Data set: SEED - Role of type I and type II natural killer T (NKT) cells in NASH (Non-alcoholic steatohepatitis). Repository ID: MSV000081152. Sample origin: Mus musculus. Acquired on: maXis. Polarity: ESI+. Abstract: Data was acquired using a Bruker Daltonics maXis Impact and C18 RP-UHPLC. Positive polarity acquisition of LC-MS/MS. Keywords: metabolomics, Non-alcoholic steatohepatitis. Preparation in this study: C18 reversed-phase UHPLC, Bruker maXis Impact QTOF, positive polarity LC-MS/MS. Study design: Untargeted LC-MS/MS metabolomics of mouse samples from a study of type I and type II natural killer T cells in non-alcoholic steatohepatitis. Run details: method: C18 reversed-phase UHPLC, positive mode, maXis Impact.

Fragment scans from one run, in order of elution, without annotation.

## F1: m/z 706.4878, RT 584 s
ms2 = [(706.4877,100),(438.2867,15),(563.3831,12),(409.2691,12),(447.2951,10),(505.3333,10),(467.8173,9),(496.8403,9),(448.2975,9),(371.2434,9),(409.7679,9),(175.1347,7),(679.4606,7),(467.3049,7),(389.2556,7),(117.0951,6),(525.8719,6),(621.4040,5)]

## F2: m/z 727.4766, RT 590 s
ms2 = [(727.4720,100),(725.4993,14),(87.0457,13),(725.8311,10),(704.4749,6),(706.4875,6),(724.8134,5),(725.1594,4),(203.1305,3),(261.1749,3)]

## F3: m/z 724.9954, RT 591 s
ms2 = [(87.0466,100),(203.1273,55),(200.1254,24),(704.9588,21),(261.1728,21),(722.4952,19)]

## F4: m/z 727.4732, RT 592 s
ms2 = [(727.4742,100),(725.8334,15),(87.0452,14),(725.4982,10),(724.8231,6),(725.1558,5),(341.1923,4),(704.9635,4),(706.4895,4),(261.1697,4),(704.4926,3),(88.0493,3),(409.2681,3),(417.2485,3),(200.1236,2),(706.8264,2),(145.0912,2),(447.2908,2)]

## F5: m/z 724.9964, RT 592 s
ms2 = [(87.0474,100),(203.1307,44),(704.4753,31),(261.1687,28),(704.9810,22),(233.1762,19)]

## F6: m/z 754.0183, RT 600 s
ms2 = [(87.0462,100),(733.4944,38),(203.1280,28),(200.1190,26),(99.0863,16),(88.0488,13)]

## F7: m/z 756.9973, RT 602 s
ms2 = [(756.9990,100),(87.0461,16),(733.4938,5),(203.1287,5),(261.1695,3),(733.9987,3),(81.0330,3)]

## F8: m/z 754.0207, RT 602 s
ms2 = [(87.0452,100),(203.1313,56),(261.1751,29),(200.1233,24),(649.4152,23),(145.0842,19),(341.1908,18)]

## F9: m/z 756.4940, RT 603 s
ms2 = [(756.4949,100),(87.0461,14),(203.1324,8),(229.1422,3),(475.2821,3),(261.1728,3),(733.4890,3)]

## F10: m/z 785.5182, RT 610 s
ms2 = [(785.5175,100),(87.0453,24),(783.8754,23),(783.5352,21),(203.1273,7),(438.2884,4),(783.0336,3),(782.8588,3),(157.1221,3),(117.0901,3),(762.5189,3),(233.1741,3),(200.1206,3),(763.4955,3)]

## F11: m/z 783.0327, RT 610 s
ms2 = [(87.0457,100),(203.1322,57),(117.0917,48),(145.0865,29),(737.4977,28),(496.3272,26),(525.3455,26),(725.4888,24),(725.8286,21),(467.8174,19),(255.1553,18),(399.2402,18),(215.1467,18)]

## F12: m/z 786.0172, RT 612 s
ms2 = [(786.0160,100),(783.8737,25),(784.2122,23),(783.5375,20),(87.0448,18),(203.1273,6),(496.3342,3),(145.0856,3),(200.1245,3),(229.1424,3),(612.4120,3)]

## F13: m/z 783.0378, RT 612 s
ms2 = [(87.0459,100),(203.1277,52),(725.4981,19),(175.1326,19),(438.2901,17),(438.7910,17),(261.1705,17),(409.2714,16),(117.0914,15),(145.0868,14),(233.1735,14),(417.2437,14),(255.1653,13),(533.3364,12)]

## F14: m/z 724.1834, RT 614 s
ms2 = [(467.3096,100),(409.2668,76),(438.2915,74),(389.2508,72),(563.3818,63),(380.2511,60),(438.7917,60),(447.2943,59),(621.4230,57),(117.0935,57),(505.3390,57),(496.3326,55),(679.4623,55),(525.3496,53),(233.1762,52),(87.0458,48),(467.8150,48),(525.8539,43),(313.1983,39),(720.4987,38),(554.3618,35),(137.1080,35),(351.2268,34),(81.0301,32),(583.3987,32),(157.1218,30),(322.2094,30),(99.0823,30),(175.1326,28),(409.7546,28),(612.4166,28),(215.1479,24),(555.3730,22),(680.4714,22),(524.3516,22),(390.2656,21)]

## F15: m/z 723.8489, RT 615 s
ms2 = [(563.3737,100),(467.3088,89),(438.2955,84),(447.2957,80),(409.2690,72),(87.0452,68),(621.4249,68),(679.4641,66),(380.2463,66),(175.1352,58),(117.0905,57),(389.2519,56),(554.3733,56),(186.1264,51),(496.3308,47),(564.3871,46),(331.2114,46),(467.8138,44),(505.3344,44),(313.1990,43),(351.2281,42),(680.4549,39),(448.2916,36),(429.2773,33),(115.0774,31),(438.7942,31),(380.7513,30),(612.4131,30),(466.3021,27),(371.2445,26),(720.4982,26),(574.3918,25),(719.9958,24)]

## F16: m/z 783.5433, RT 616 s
ms2 = [(783.5446,100),(87.0464,56),(725.8364,34),(781.1820,24),(496.3339,20),(762.5192,20),(726.1720,20),(175.1326,18),(233.1771,16)]

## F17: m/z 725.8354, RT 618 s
ms2 = [(725.8334,100),(467.3104,10),(496.3305,9),(438.2907,7),(505.3418,7),(409.2679,6),(679.4655,6),(554.3718,6),(389.2524,6),(447.2924,6),(380.2523,6),(467.8133,6),(525.3531,6),(621.4171,5),(351.2292,5),(438.7845,4),(117.0932,4),(175.1342,3),(157.1233,3),(680.4670,3),(563.3840,3),(564.3773,3),(371.2430,2),(583.8948,2),(380.7483,2),(186.1274,2),(157.1016,2),(313.1976,2),(496.8394,2),(525.8606,2),(487.3251,2),(158.1261,2),(468.3147,2),(622.4328,2)]

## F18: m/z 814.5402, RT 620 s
ms2 = [(814.5391,100),(87.0457,12),(812.5603,6),(791.5322,5),(203.1335,4),(792.0463,3),(812.0556,3),(417.2432,2),(229.1424,2),(261.1748,2)]

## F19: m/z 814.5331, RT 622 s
ms2 = [(814.5383,100),(87.0471,16),(200.1233,6),(203.1295,4),(791.5358,3),(157.1231,3),(475.2870,2),(359.2057,2),(765.5012,2)]

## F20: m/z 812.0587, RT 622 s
ms2 = [(87.0454,100),(203.1279,35),(261.1711,21),(707.4484,20),(417.2498,18),(649.4183,16),(117.0906,16),(233.1775,13),(88.0506,13)]

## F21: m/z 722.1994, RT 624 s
ms2 = [(438.2892,100),(409.2716,85),(186.1252,75),(467.3142,73),(496.3354,68),(438.7941,66),(389.2523,65),(380.2439,61),(447.2902,61),(621.4147,58),(679.4635,57),(117.0921,54),(496.8372,49),(87.0461,44),(467.8062,43),(563.3774,40),(409.7671,39),(175.1346,34),(719.4973,33),(525.3444,32),(99.0807,31),(313.1997,30),(525.8452,29),(505.3340,29),(244.1673,29),(468.3118,28),(380.7495,28),(233.1777,27),(554.3715,25),(720.5076,25),(322.2114,24),(371.2454,22),(273.1841,22),(390.2590,22),(157.1227,21),(564.3814,21)]

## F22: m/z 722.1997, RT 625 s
ms2 = [(438.2885,100),(525.3503,91),(621.4198,87),(447.2913,78),(467.3074,77),(380.2470,74),(505.3333,65),(409.2646,63),(389.2530,63),(679.4598,63),(496.3298,62),(438.7906,58),(233.1776,54),(117.0914,52),(409.7714,51),(563.3766,48),(157.1049,47),(175.1326,45),(554.3684,41),(467.8118,39),(157.1225,35),(331.2118,35),(525.8528,33),(371.2395,33),(186.1246,32),(583.4056,31),(622.4240,29),(554.8797,29),(429.2859,29),(719.4888,28),(87.0464,27),(497.3332,25),(244.1687,25),(351.2240,24),(313.1971,23),(496.8412,23)]

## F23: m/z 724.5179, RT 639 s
ms2 = [(438.2912,100),(409.2691,92),(621.4244,88),(679.4628,87),(467.3116,82),(380.2498,71),(496.8287,65),(496.3288,63),(525.3543,62),(331.2073,54),(721.4914,51),(117.0924,50),(99.0806,47),(505.3252,47),(563.3719,47),(438.7858,45),(215.1470,45),(554.8744,45),(175.1358,44),(525.8567,39),(447.2917,39),(389.2456,38),(429.2810,35),(468.3166,35),(226.9525,33),(87.0454,31),(216.9217,31),(503.3257,31)]

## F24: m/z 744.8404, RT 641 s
ms2 = [(744.8430,100),(87.0443,13),(409.2695,12),(447.2890,12),(438.2886,11),(554.3769,11),(380.2490,10),(726.1603,9),(226.9568,8),(175.1334,8),(496.3304,8),(496.8356,7),(725.8058,7),(563.3779,7),(467.3060,6),(525.8586,6),(467.8080,6),(533.3275,6),(505.3471,6),(157.1242,5),(273.1848,5),(314.2049,5),(737.4926,5),(438.7942,5),(679.4645,5)]

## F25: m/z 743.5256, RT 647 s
ms2 = [(438.2891,100),(467.3097,92),(87.0448,78),(380.2442,76),(409.2720,64),(117.0952,60),(496.3322,58),(679.4614,58),(389.2547,54),(737.5002,54),(563.3740,52),(447.2835,44),(738.5031,42),(583.3923,41),(525.3590,40),(505.3326,38),(621.4130,36),(226.9527,35),(175.1330,34),(554.3703,34),(233.1797,33),(641.4406,32),(186.1235,32),(496.8336,32),(342.2270,28),(438.7966,28),(467.8160,28),(741.5013,28),(261.1731,27),(371.2447,27),(729.1627,27),(439.2924,25),(291.2173,25),(739.9931,25),(525.8524,24),(670.9588,24)]

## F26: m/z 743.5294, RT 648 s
ms2 = [(409.2636,100),(438.2885,92),(496.8340,89),(467.3133,81),(175.1347,78),(87.0447,77),(117.0911,76),(505.3406,76),(380.2462,73),(157.1246,70),(186.1246,65),(157.1029,60),(447.2909,58),(563.3713,57),(679.4686,56),(737.5118,56),(496.3163,54),(226.9523,51),(216.9237,49),(554.3686,48),(233.1751,46),(525.3547,46),(215.1481,45),(621.4168,45),(583.9037,43),(741.9858,43),(438.7831,39),(506.3290,37),(583.3812,36)]

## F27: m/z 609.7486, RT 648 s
ms2 = [(609.7502,100),(87.0464,10),(447.2951,8),(362.8345,7),(505.3357,7),(158.9667,7),(389.2485,6),(117.0919,6)]

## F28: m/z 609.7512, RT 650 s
ms2 = [(609.7489,100),(158.9660,8),(175.1326,8),(447.2979,7),(409.2662,6),(226.9514,6),(90.9786,5),(505.3343,5)]

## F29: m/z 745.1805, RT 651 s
ms2 = [(745.1805,100),(409.2696,8),(447.2946,7),(737.5054,7),(117.0919,6),(438.2905,6),(496.3323,6),(233.1747,6),(467.3118,6),(380.2493,6),(621.4216,5),(679.4659,5),(505.3341,5),(389.2505,4),(525.3497,4),(738.5032,4),(554.3837,4),(381.2549,4),(525.8527,3),(467.8138,3),(351.7198,3),(99.0817,3),(351.2238,3),(563.3798,3),(583.8990,3),(331.2085,3),(87.0469,3),(496.8330,3),(409.7738,3),(322.2066,2),(342.2234,2),(157.1038,2),(438.7943,2),(216.9252,2),(380.7458,2),(175.1331,2)]

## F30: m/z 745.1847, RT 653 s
ms2 = [(745.1815,100),(438.2899,6),(409.2669,6),(467.3109,5),(447.2923,5),(621.4144,4),(87.0464,4),(737.5132,4),(496.3336,4),(563.3707,4),(467.8109,4),(496.8337,4),(389.2462,4),(117.0927,4),(679.4611,3),(175.1350,3),(505.3395,3),(525.3574,3),(680.4672,3),(742.5038,3),(99.0823,3),(371.2402,3),(554.3722,3),(438.7964,2),(738.5038,2),(409.7720,2),(331.2137,2),(554.8774,2),(157.1063,2),(525.8599,2),(158.9648,2),(497.3364,2),(342.2183,2),(157.1216,2),(380.2374,2),(380.7489,2)]

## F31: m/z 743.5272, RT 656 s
ms2 = [(467.3092,100),(447.2948,93),(438.7903,89),(186.1261,87),(505.3345,82),(389.2513,78),(737.5074,75),(525.3570,74),(438.2925,64),(496.3317,64),(409.7701,59),(380.2509,58),(409.2710,58),(679.4668,52),(525.8503,49),(554.8801,46),(117.0915,45),(175.1338,45),(621.4192,43),(157.1041,43),(563.3778,40),(583.8964,40),(467.8130,40),(738.5057,34),(496.8289,33),(371.2406,28),(215.1439,27),(99.0815,26),(157.1268,26),(583.3878,25),(322.2056,24),(468.3088,24),(226.9533,23),(244.1666,23),(400.2632,23),(429.2862,23)]

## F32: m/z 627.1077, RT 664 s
ms2 = [(226.9524,100),(624.0319,60),(158.9658,52),(216.9245,47),(621.4185,30),(496.3310,29),(90.9782,27),(409.2686,21),(563.3808,21),(233.1754,20),(389.2462,20),(447.2954,18),(355.0748,17),(467.8145,17),(438.2829,16),(624.4445,16),(467.3170,16),(525.8474,16),(240.9259,15),(496.8466,15)]

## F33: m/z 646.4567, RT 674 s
ms2 = [(226.9534,100),(158.9635,81),(306.8885,50),(389.2516,46),(216.9241,45),(175.1320,42),(496.3308,39),(233.1770,38),(563.3840,36),(438.2883,34)]

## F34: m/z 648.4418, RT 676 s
ms2 = [(648.4438,100),(158.9642,9),(226.9492,7),(380.2478,5),(389.2452,4),(331.2118,4),(646.9278,4),(438.2871,4),(409.2714,3),(505.3463,3),(447.2958,3),(496.3337,3),(646.4177,3),(563.3698,3),(646.8445,2),(90.9757,2)]

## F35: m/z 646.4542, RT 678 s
ms2 = [(87.0469,100),(226.9498,96),(438.2841,78),(621.4130,73),(496.3440,69),(313.1989,61),(447.2933,58),(117.0909,56),(409.2649,52),(389.2515,49),(467.3079,47),(380.2511,46),(563.3723,46),(554.3846,45),(505.3269,44)]

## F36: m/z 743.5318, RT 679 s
ms2 = [(117.0919,100),(438.2879,99),(679.4682,91),(467.3061,85),(525.3464,78),(409.2641,75),(563.3763,70),(496.3267,69),(737.4943,63),(438.7936,62),(621.4221,62),(505.3414,59),(447.2938,56),(389.2573,55),(496.8343,52),(233.1760,52),(216.9246,44),(468.3138,44),(741.5058,43),(158.9677,40),(380.2511,40),(99.0786,38),(680.4550,38),(265.9669,36),(226.9525,35)]

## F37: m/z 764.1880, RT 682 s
ms2 = [(764.1919,100),(226.9543,27),(87.0458,12),(438.2898,11),(744.8486,11),(409.2711,10),(158.9650,9),(496.3326,9),(389.2489,8),(467.3122,8),(554.3789,7),(762.5104,7),(505.3376,6),(612.4117,6),(216.9239,6),(745.1749,6),(525.3577,5),(140.0698,5),(438.7926,5),(563.3911,5),(745.5143,5),(175.1349,5),(447.2942,5)]

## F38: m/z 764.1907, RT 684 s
ms2 = [(764.1910,100),(226.9518,26),(467.3094,12),(525.3488,12),(554.3735,11),(737.5056,11),(409.2678,10),(447.2921,9),(438.2899,9),(745.5136,8),(525.8549,8),(186.1279,8),(87.0434,8),(380.2505,8),(583.3934,8),(679.4592,7),(744.8533,7),(496.3361,7),(380.7475,7),(216.9249,7),(438.7863,7),(762.5205,7),(117.0919,6),(554.8745,6),(583.8932,5),(90.9781,5),(563.3830,5),(233.1728,5),(467.8107,4),(612.4117,4),(545.3777,4)]

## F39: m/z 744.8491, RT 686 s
ms2 = [(744.8482,100),(226.9532,18),(158.9632,14),(117.0912,12),(438.2949,11),(216.9246,10),(720.4651,10),(186.1276,8),(409.2664,8),(737.5126,8),(389.2487,7),(157.1210,7)]

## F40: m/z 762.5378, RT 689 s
ms2 = [(226.9519,100),(158.9649,38),(554.3733,37),(216.9208,35),(409.2685,32),(447.2958,29),(117.0912,26),(438.2890,25),(467.3119,23),(380.2449,18),(748.5175,18),(760.5095,18),(496.3287,18),(679.4496,18),(496.8254,17),(409.7715,17),(505.3336,17),(157.1214,16),(200.1225,15),(438.7856,13),(525.8505,13),(760.8405,12),(87.0443,12),(157.1045,12),(233.1759,12),(525.3424,12),(583.8969,12),(632.4278,12),(437.7867,11),(526.3646,11),(563.3744,11)]
